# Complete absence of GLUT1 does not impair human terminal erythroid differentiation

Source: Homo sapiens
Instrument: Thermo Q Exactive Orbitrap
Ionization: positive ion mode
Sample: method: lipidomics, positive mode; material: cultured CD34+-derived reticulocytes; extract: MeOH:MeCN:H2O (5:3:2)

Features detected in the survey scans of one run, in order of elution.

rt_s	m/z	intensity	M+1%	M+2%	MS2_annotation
121	830.5506	3.0e5	55	-
123	674.4614	2.0e7	43	-
123	715.4877	8.2e6	46	-
123	482.3235	3.2e6	26	-
123	256.2630	1.5e6	16	-
123	267.1223	8.4e5	-	-
123	323.1847	7.0e5	-	-
123	680.4202	5.3e5	-	-
123	550.3863	2.6e5	26	-
124	412.3892	1.2e6	27	-
124	664.4539	5.6e5	38	-
124	354.3361	5.4e5	24	-	C22H44NO2+
124	336.3256	3.8e5	21	-	C22H42NO+
124	806.5524	3.6e5	44	-
125	678.4698	1.1e6	38	-	C35H69NO9P+
125	508.3761	6.5e5	-	-
125	388.3933	6.2e5	-	-
125	554.1757	6.1e5	45	-
125	371.1010	5.9e5	-	-
125	834.5840	4.3e5	57	-
126	510.3918	2.8e6	29	-	LPC O-18:0, C26H56NO6P [M+H]+
126	788.5423	6.2e5	47	-
126	792.5723	3.3e5	41	20
126	822.5843	2.7e5	42	12
126	608.4282	2.2e5	-	-	C31H63NO8P+
128	564.3658	6.8e5	-	-
128	538.3866	6.2e5	31	-	LPC 19:0, C27H56NO7P [M+H]+
129	466.3291	5.7e6	26	-
129	468.3458	1.0e6	-	-
130	692.4855	3.0e5	43	-
130	592.3970	2.4e5	33	-
133	878.6103	5.0e5	48	14
133	832.5681	2.5e5	49	-
134	836.5998	4.4e6	51	15
134	594.4126	1.1e6	33	7
134	760.5478	3.0e5	48	-
134	876.5947	2.3e5	51	-
134	363.2526	2.2e5	24	-
136	578.3814	7.2e5	-	-
136	552.4022	3.2e5	-	-	LPC 20:0, C28H58NO7P [M+H]+
136	444.3795	2.5e5	-	-
136	646.4436	2.3e5	-	-	PC 26:2, C34H64NO8P [M+H]+
137	790.5580	3.4e6	47	13	C42H80NO10P [M+H]+
137	608.4282	3.0e5	-	-	C31H63NO8P+
138	284.2946	1.8e6	18	-
138	628.1942	9.5e5	55	34
138	387.3254	2.4e5	-	-
140	669.2206	7.7e5	-	-
141	401.3410	2.2e7	30	5
141	367.3356	4.6e6	30	-
141	788.5424	1.4e6	47	-
141	385.3462	9.8e5	30	-
141	459.3940	5.7e5	31	-
141	592.4328	2.9e5	36	-
142	622.4436	1.5e6	37	-	PC 24:0, C32H64NO8P [M+H]+
142	804.5737	5.1e5	52	17
143	860.5993	5.5e5	50	-
145	149.0231	1.4e6	-	-
145	492.4043	4.4e5	33	-
145	814.5574	4.0e5	49	-
145	415.3565	3.0e5	-	-
146	413.2656	3.8e6	26	4
146	478.3886	1.5e6	33	-
146	436.3415	6.9e5	29	-
146	150.0265	6.5e5	-	-
146	858.5838	4.7e5	47	-
146	403.3577	4.2e5	-	-
146	648.4591	4.2e5	-	-	PC 26:1, C34H66NO8P [M+H]+
146	826.5215	3.2e5	48	26
146	463.3772	2.2e5	-	-
146	399.3255	2.0e5	-	-
147	391.2836	3.3e7	27	4
147	818.5887	1.2e7	49	15
147	449.3368	8.3e6	30	4
147	383.3303	4.4e6	31	-
147	279.1587	3.1e6	18	-
147	209.0806	3.0e6	12	-
147	191.0700	2.9e6	12	-
147	429.2397	1.9e6	27	8
147	167.0337	1.6e6	8	-
147	840.5717	6.8e5	51	-
147	770.5315	5.0e5	42	-
147	810.5275	4.3e5	-	-
147	251.1275	4.0e5	-	-	C14H19O4+
147	606.4485	3.8e5	-	-	C32H64NO7P [M+H]+
147	802.5571	3.8e5	38	-
147	786.5261	3.7e5	40	-
147	758.5314	3.6e5	48	-
147	261.1482	2.8e5	-	-
147	760.5469	2.6e5	43	-
149	371.3151	3.2e6	25	-	Di(2-ethylhexyl) adipate, C22H42O4 [M+H]+
149	636.4591	1.7e6	38	-	PC 25:0, C33H66NO8P [M+H]+
149	756.5522	1.1e6	53	-	PC 34:3, C42H78NO8P [M+H]+
149	744.5517	4.9e5	45	18
149	368.4247	4.6e5	23	-
149	876.6416	4.1e5	48	-
149	368.3391	3.9e5	-	-
149	1007.6545	3.5e5	71	21
149	429.3690	3.2e5	-	-
150	816.5734	3.3e6	49	-
150	312.3257	1.1e6	23	-
150	702.2126	9.4e5	65	-
150	950.6337	7.5e5	62	-
150	991.6602	7.4e5	71	-
150	742.5367	5.0e5	49	-
150	717.5531	2.7e5	45	-
150	754.5368	2.0e5	-	-
151	774.5624	8.3e6	47	26
151	647.5113	9.2e5	-	-	SM 30:1;O2, C35H71N2O6P [M+H]+
151	796.5462	5.9e5	52	-
151	832.6136	4.2e5	46	24
151	782.5311	2.4e5	54	-
151	934.6732	2.0e5	-	-
152	772.5474	7.6e6	48	-
152	714.5060	2.9e5	-	-
152	794.5301	2.7e5	-	-
152	830.5961	2.4e5	48	-
154	650.4747	6.6e6	-	-	PC 26:0, C34H68NO8P [M+H]+
154	338.3413	6.0e6	24	-
154	673.5270	1.0e6	41	-	C37H73N2O6P [M+H]+
154	758.5675	7.8e5	47	-	PC 34:2, C42H80NO8P [M+H]+
154	788.5778	6.1e5	45	25
154	844.6046	5.6e5	47	29
154	337.2732	2.5e5	20	-
155	832.5108	1.5e6	53	-
155	777.5814	8.2e5	26	-
155	1006.6596	5.3e5	66	-
155	1047.6862	4.7e5	-	-
156	419.3150	1.5e6	28	-	C26H43O4+
156	798.5628	1.3e6	46	-	C44H81NO9P+
156	661.5271	9.2e5	-	-	SM 31:1;O2, C36H73N2O6P [M+H]+
156	477.3684	5.9e5	32	-
156	808.5112	4.8e5	-	-	PS 38:6, C44H74NO10P [M+H]+
156	786.5625	4.2e5	49	-
156	838.5580	2.4e5	49	-
156	363.2888	2.3e5	23	-
158	132.1382	2.6e6	-	-
158	153.1385	9.0e5	-	-
158	784.5841	7.6e5	49	-
158	719.5687	5.1e5	41	-
158	788.5419	4.5e5	45	-
158	599.5024	3.8e5	-	-
158	760.5824	2.8e5	49	-
159	934.6384	1.3e7	62	-
159	975.6648	8.5e6	65	-
159	802.5935	4.9e6	48	26
159	834.5262	1.1e6	52	-
159	369.3512	1.0e6	31	-	C27H45+
159	824.5774	4.0e5	55	-	C44H84NNaO9P+
159	699.5424	2.8e5	40	-
160	687.5426	4.6e5	48	-	SM 33:2;O2, C38H75N2O6P [M+H]+
160	784.5107	4.5e5	49	-
161	675.5425	2.8e7	42	-	C37H76N2O6P+
161	800.5783	3.5e6	48	-
161	860.6459	4.6e5	50	-
161	858.6315	4.0e5	53	-
161	366.3726	3.4e5	-	-
161	625.5183	3.3e5	-	-
161	713.4982	2.9e5	-	-
161	828.6090	2.9e5	-	-
161	433.3307	2.9e5	30	-
163	810.5264	6.1e6	48	-
163	832.5086	3.4e5	52	-
163	601.5176	2.3e5	-	-
163	790.5576	2.1e5	50	-
164	701.5580	2.7e7	45	-	SM 34:2;O2, C39H77N2O6P [M+H]+
164	798.5268	1.4e6	50	12	PS 37:4, C43H76NO10P [M+H]+
164	723.5399	1.1e6	-	-	C39H77N2NaO6P+
164	369.3512	7.1e5	-	-
164	759.6110	5.5e5	-	-
164	805.6119	5.0e5	27	-
164	786.5261	3.5e5	53	-
164	739.5126	3.3e5	-	-
165	429.3722	3.6e6	-	-	C29H49O2+
165	383.3302	2.0e6	29	-
165	778.5366	8.9e5	52	-	PC 36:6, C44H76NO8P [M+H]+
165	678.5570	4.6e5	26	-
165	728.5209	2.2e5	38	-
165	704.5213	2.1e5	-	-
167	689.5580	1.4e7	43	10
167	730.5365	2.7e6	43	-	C40H77NO8P+
167	754.5367	2.7e6	46	-
167	836.5417	1.3e6	47	-	PS 40:6, C46H78NO10P [M+H]+
167	862.5576	1.1e6	53	-
167	447.3462	4.8e5	30	-
167	887.5622	3.5e5	-	-
168	812.5419	3.2e7	50	16
168	627.5335	1.8e6	44	-
168	834.5237	1.3e6	49	-
168	727.5726	7.2e5	45	-	SM 36:3;O2, C41H79N2O6P [M+H]+
168	1283.8271	7.1e5	77	-
168	505.3993	4.5e5	34	-
168	1267.8324	4.1e5	84	-
168	737.4992	4.0e5	-	-
168	773.6387	3.8e5	-	-
168	736.4894	3.1e5	-	-
168	519.3425	2.7e5	-	-
168	341.3044	2.1e5	-	-
169	830.5670	3.3e6	50	-
169	385.3457	2.9e6	-	-
